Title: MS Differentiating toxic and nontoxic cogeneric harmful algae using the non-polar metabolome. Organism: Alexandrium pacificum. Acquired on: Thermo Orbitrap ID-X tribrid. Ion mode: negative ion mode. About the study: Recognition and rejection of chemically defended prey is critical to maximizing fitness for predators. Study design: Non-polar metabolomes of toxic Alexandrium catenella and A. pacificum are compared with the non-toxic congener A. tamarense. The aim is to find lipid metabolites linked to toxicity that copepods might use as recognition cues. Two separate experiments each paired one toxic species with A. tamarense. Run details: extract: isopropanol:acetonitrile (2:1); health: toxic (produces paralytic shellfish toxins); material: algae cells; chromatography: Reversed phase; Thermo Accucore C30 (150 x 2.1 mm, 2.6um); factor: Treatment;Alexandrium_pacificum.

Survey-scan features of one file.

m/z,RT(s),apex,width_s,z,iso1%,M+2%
475.267,127,3.4e5,3,-,-,-
511.365,127,3.3e5,23,-,-,-
501.287,127,3.3e5,4,-,-,-
387.290,127,3.0e5,3,-,-,-
513.381,127,2.3e5,16,-,-,-
523.259,127,2.1e5,4,-,-,-
399.348,127,1.9e5,8,-,-,-
587.322,127,1.7e5,4,-,-,-
772.501,127,1.6e5,3,-,-,-
655.442,127,1.6e5,11,-,-,-
414.331,127,1.5e5,10,-,-,-
200.859,127,1.5e5,10,-,-,-
869.472,127,1.3e5,4,-,-,-
341.269,128,5.6e5,7,-,-,-
854.543,128,4.8e5,4,1,83,-
353.215,128,4.7e5,5,1,21,-
569.405,128,3.9e5,7,1,43,-
735.409,128,3.5e5,3,-,-,-
427.307,128,2.8e5,4,-,-,-
551.397,128,2.5e5,9,-,-,-
791.426,128,2.4e5,4,-,-,-
697.363,128,2.4e5,4,-,-,-
625.432,128,2.3e5,23,-,-,-
457.333,128,2.1e5,2,-,-,-
613.432,128,2.0e5,12,-,-,-
401.235,128,1.9e5,4,-,-,-
765.355,128,1.8e5,4,-,-,-
599.416,128,1.8e5,17,-,-,-
485.349,128,1.7e5,14,-,-,-
701.373,128,1.6e5,5,-,-,-
860.455,128,1.6e5,6,-,-,-
875.560,128,1.5e5,3,-,-,-
285.207,128,1.4e5,3,-,-,-
596.425,128,1.4e5,14,-,-,-
455.317,128,1.3e5,3,-,-,-
423.291,128,7.9e5,7,1,39,23
684.433,128,7.1e5,4,1,39,-
662.346,128,5.7e5,4,1,33,-
509.386,128,5.6e5,23,-,-,-
525.381,128,5.4e5,16,1,30,-
495.370,128,4.2e5,16,1,33,-
421.333,128,4.1e5,4,-,-,-
710.505,128,3.8e5,3,-,-,-
421.275,128,3.3e5,6,-,-,-
669.184,128,2.9e5,3,-,-,-
787.477,128,2.9e5,3,-,-,-
833.461,128,2.7e5,3,-,-,-
323.259,128,1.9e5,7,-,-,-
325.184,128,1.9e5,4,-,-,-
706.380,128,1.7e5,3,-,-,-
761.425,128,1.6e5,4,-,-,-
621.437,128,1.5e5,9,-,-,-
549.275,128,1.4e5,5,-,-,-
557.405,128,1.4e5,19,-,-,-
579.390,128,1.3e5,10,-,-,-
474.272,128,1.3e5,4,-,-,-
511.401,129,8.4e5,7,1,36,-
833.436,129,5.0e5,3,1,38,-
353.306,129,4.8e5,4,-,-,-
851.471,129,3.7e5,4,1,61,-
471.370,129,3.6e5,7,1,32,-
583.421,129,3.4e5,24,1,42,-
719.257,129,3.0e5,4,1,54,-
1005.507,129,3.0e5,6,1,52,-
429.286,129,2.9e5,3,-,-,-
753.410,129,2.3e5,3,1,65,-
729.405,129,2.3e5,3,-,-,-
293.176,129,1.9e5,11,-,-,-
703.388,129,1.8e5,6,-,-,-
709.490,129,1.6e5,18,-,-,-
453.334,129,1.6e5,3,-,-,-
475.268,129,7.2e5,3,-,-,-
861.468,129,6.4e5,4,-,-,-
501.267,129,4.8e5,3,1,35,-
485.386,129,4.5e5,6,1,47,-
413.364,129,3.7e5,3,-,-,-
639.388,129,3.5e5,3,1,29,-
723.417,129,3.4e5,3,-,-,-
854.491,129,3.3e5,3,1,31,-
558.192,129,3.0e5,3,-,-,-
863.447,129,2.9e5,4,-,-,-
1305.711,129,2.3e5,3,1,100,-
868.459,129,2.2e5,2,-,-,-
466.131,129,2.0e5,3,-,-,-
966.541,129,1.9e5,6,-,-,-
901.364,129,1.9e5,2,-,-,-
705.404,129,1.8e5,7,1,58,-
554.414,129,1.7e5,10,-,-,-
585.437,129,1.7e5,12,-,-,-
582.409,129,1.5e5,6,-,-,-
623.416,129,1.4e5,17,-,-,-
395.263,130,6.5e5,4,-,-,-
539.396,130,5.3e5,15,1,43,-
465.359,130,4.7e5,20,-,-,-
755.420,130,4.5e5,4,1,56,-
788.496,130,3.2e5,3,-,-,-
527.301,130,2.6e5,3,-,-,-
548.382,130,2.4e5,4,-,-,-
342.273,130,1.9e5,7,-,-,-
669.458,130,1.8e5,12,-,-,-
637.432,130,1.7e5,13,-,-,-
711.469,130,1.3e5,7,-,-,-
355.321,131,3.7e5,4,-,-,-
564.344,131,3.5e5,3,-,-,-
174.827,131,2.9e5,8,-,-,-
795.274,131,2.8e5,3,-,-,-
1283.546,131,2.7e5,3,1,83,-
639.448,131,2.6e5,7,-,-,-
988.962,131,2.3e5,3,-,-,-
505.354,131,2.0e5,5,-,-,-
497.295,131,1.8e5,6,-,-,-
765.410,131,1.7e5,2,-,-,-
627.447,131,1.6e5,23,-,-,-
451.380,131,1.5e5,4,-,-,-
564.108,131,1.4e5,3,-,-,-
918.990,131,4.0e5,3,-,-,-
425.364,131,4.0e5,13,-,-,-
961.517,131,3.8e5,5,1,44,-
439.274,131,3.8e5,4,-,-,-
879.478,131,3.4e5,5,1,53,-
489.302,131,3.1e5,4,-,-,-
583.315,131,2.6e5,3,-,-,-
724.409,131,2.4e5,3,-,-,-
1261.381,131,2.4e5,2,1,87,-
499.401,131,2.3e5,10,-,-,-
176.826,131,2.1e5,6,-,-,-
969.504,131,1.9e5,12,-,-,-
379.252,131,1.8e5,4,-,-,-
562.323,132,3.7e5,4,-,-,-
369.207,132,3.0e5,4,-,-,-
847.452,132,2.2e5,3,-,-,-
413.339,132,2.0e5,6,-,-,-
667.168,132,8.8e5,4,1,44,14
401.143,132,3.8e5,3,-,-,-
1726.067,132,3.8e5,4,1,96,61
909.409,132,3.6e5,3,1,90,-
560.380,132,3.1e5,5,-,-,-
777.456,132,2.2e5,4,1,45,-
441.301,132,1.8e5,5,-,-,-
521.361,132,1.8e5,3,-,-,-
1681.066,132,1.5e5,3,-,-,-
637.372,132,1.3e5,6,-,-,-
301.217,133,5.3e5,3,-,-,-
701.427,133,2.2e5,7,-,-,-
759.445,133,2.0e5,8,1,53,-
197.808,133,1.5e5,3,-,-,-
616.362,133,1.3e5,2,-,-,-
881.449,133,6.8e5,4,1,44,36
174.829,133,5.1e5,7,-,-,-
703.338,133,4.7e5,3,1,55,35
767.426,133,4.0e5,3,1,48,-
1415.785,133,3.6e5,3,1,72,-
795.457,133,3.6e5,3,1,56,-
1432.811,133,3.6e5,3,1,75,-
718.379,133,1.9e5,3,2,105,-
460.257,133,1.8e5,2,-,-,-
195.811,133,1.7e5,4,-,-,-
552.332,134,8.6e5,6,1,33,-
339.232,134,8.5e5,3,1,25,-
708.888,134,8.2e5,3,2,44,-
803.426,134,7.9e5,3,1,42,17
355.285,134,6.6e5,8,-,-,-
1756.116,134,5.4e5,3,1,97,50
489.278,134,5.4e5,3,-,-,-
563.343,134,5.2e5,3,-,-,-
667.403,134,3.9e5,3,2,62,-
394.273,134,2.9e5,3,-,-,-
667.361,134,2.8e5,3,-,-,-
711.231,134,2.7e5,3,-,-,-
524.405,134,2.4e5,15,-,-,-
785.461,134,2.0e5,4,-,-,-
383.259,134,1.9e5,4,-,-,-
463.292,134,1.8e5,3,-,-,-
683.521,134,1.8e5,4,-,-,-
855.479,134,1.6e5,3,-,-,-
881.494,134,1.5e5,3,-,-,-
816.512,134,7.1e5,3,1,54,-
365.236,134,6.2e5,3,-,-,-
907.510,134,4.7e5,3,-,-,-
404.302,134,4.2e5,4,1,24,-
853.478,134,4.1e5,4,-,-,-
493.358,134,3.2e5,2,-,-,-
699.195,134,2.7e5,3,-,-,-
378.142,134,2.4e5,3,-,-,-
818.543,134,2.3e5,2,-,-,-
891.515,134,2.2e5,7,-,-,-
803.472,134,1.9e5,4,-,-,-
527.327,134,1.7e5,2,-,-,-
396.116,134,1.6e5,3,-,-,-
277.218,135,5.4e5,4,-,-,-
1710.109,135,4.8e5,3,1,67,-
926.600,135,2.3e5,4,1,66,-
915.515,135,2.3e5,3,-,-,-
1033.538,135,2.0e5,3,-,-,-
839.441,135,2.0e5,4,-,-,-
865.543,135,1.9e5,5,-,-,-
511.305,135,1.8e5,3,-,-,-
829.466,135,1.5e5,4,-,-,-
425.270,135,1.4e5,2,-,-,-
703.145,136,7.7e5,4,1,31,35
